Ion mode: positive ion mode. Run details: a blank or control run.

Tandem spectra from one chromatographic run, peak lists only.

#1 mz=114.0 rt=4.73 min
* 114.0 -> 999
* 90.9 -> 449
* 100.9 -> 174
* 109.0 -> 81
* 91.9 -> 24
* 114.1 -> 19

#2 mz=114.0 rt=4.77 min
* 114.0 -> 999
* 90.9 -> 397
* 100.9 -> 167
* 109.0 -> 53
* 114.1 -> 53
* 95.0 -> 18
* 101.5 -> 17

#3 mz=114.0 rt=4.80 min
* 114.0 -> 999
* 90.9 -> 413
* 100.9 -> 250
* 114.1 -> 68
* 109.0 -> 60
* 103.9 -> 29
* 91.9 -> 25
* 114.1 -> 23

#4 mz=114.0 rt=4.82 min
* 114.0 -> 999
* 90.9 -> 417
* 100.9 -> 350
* 114.1 -> 63
* 109.0 -> 44
* 94.0 -> 22
* 100.5 -> 22
* 74.9 -> 20
* 77.9 -> 19
* 113.9 -> 19
* 108.2 -> 17

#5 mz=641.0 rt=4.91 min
* 641.0 -> 999
* 394.0 -> 742
* 602.0 -> 599
* 509.1 -> 585
* 244.9 -> 571
* 602.1 -> 471
* 267.5 -> 457
* 475.1 -> 457
* 450.8 -> 428
* 622.0 -> 428
* 248.9 -> 414
* 340.4 -> 385
* 348.5 -> 385
* 562.0 -> 371
* 173.0 -> 357
* 372.0 -> 357
* 378.2 -> 357
* 416.8 -> 357
* 543.0 -> 357
* 545.7 -> 357
* 575.0 -> 342
* 291.9 -> 328

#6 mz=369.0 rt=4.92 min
* 348.5 -> 999
* 338.5 -> 446
* 328.5 -> 289
* 349.0 -> 189
* 357.5 -> 172
* 347.5 -> 151
* 247.9 -> 137
* 262.4 -> 130
* 314.0 -> 120
* 365.9 -> 120
* 279.5 -> 117
* 248.9 -> 113
* 347.0 -> 113
* 340.0 -> 110
* 168.9 -> 106
* 298.5 -> 106
* 126.0 -> 100
* 367.1 -> 100
* 280.5 -> 93
* 290.0 -> 93
* 185.9 -> 89
* 307.5 -> 89

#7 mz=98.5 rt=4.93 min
* 87.0 -> 999
* 98.5 -> 703
* 96.0 -> 111
* 98.5 -> 98
* 86.5 -> 90
* 97.0 -> 90
* 83.0 -> 81
* 87.5 -> 81
* 88.5 -> 68
* 86.0 -> 65
* 89.5 -> 62
* 90.9 -> 54
* 98.7 -> 46

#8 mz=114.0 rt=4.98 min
* 114.0 -> 999
* 90.9 -> 386
* 100.9 -> 310
* 109.0 -> 88
* 113.9 -> 23
* 97.1 -> 21

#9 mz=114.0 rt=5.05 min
* 114.0 -> 999
* 90.9 -> 410
* 100.9 -> 217
* 109.0 -> 106
* 106.5 -> 32
* 114.2 -> 32
* 110.5 -> 31
* 99.0 -> 30
* 94.9 -> 27
* 91.9 -> 20
* 114.1 -> 20
* 77.8 -> 18

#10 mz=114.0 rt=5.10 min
* 114.0 -> 999
* 90.9 -> 451
* 100.9 -> 284
* 109.0 -> 36
* 114.1 -> 26
* 101.5 -> 19

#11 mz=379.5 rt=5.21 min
* 116.0 -> 999
* 347.0 -> 464
* 337.0 -> 355
* 378.0 -> 280
* 357.0 -> 268
* 247.9 -> 258
* 74.9 -> 246
* 134.0 -> 202
* 367.0 -> 196
* 357.5 -> 180
* 327.0 -> 159
* 368.5 -> 159
* 317.0 -> 156
* 316.0 -> 152
* 171.0 -> 146
* 117.0 -> 143
* 118.0 -> 140
* 306.0 -> 140
* 335.0 -> 128
* 368.0 -> 128
* 132.0 -> 125
* 114.0 -> 118

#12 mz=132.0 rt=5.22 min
* 131.9 -> 999
* 114.0 -> 633
* 90.9 -> 450
* 108.9 -> 197
* 132.0 -> 183
* 132.1 -> 178
* 122.0 -> 155
* 117.0 -> 136
* 108.9 -> 122
* 109.0 -> 117
* 86.1 -> 113
* 90.9 -> 113
* 120.0 -> 113
* 126.9 -> 108
* 88.9 -> 103
* 92.5 -> 84
* 125.9 -> 84
* 89.9 -> 80
* 122.0 -> 80
* 118.9 -> 75
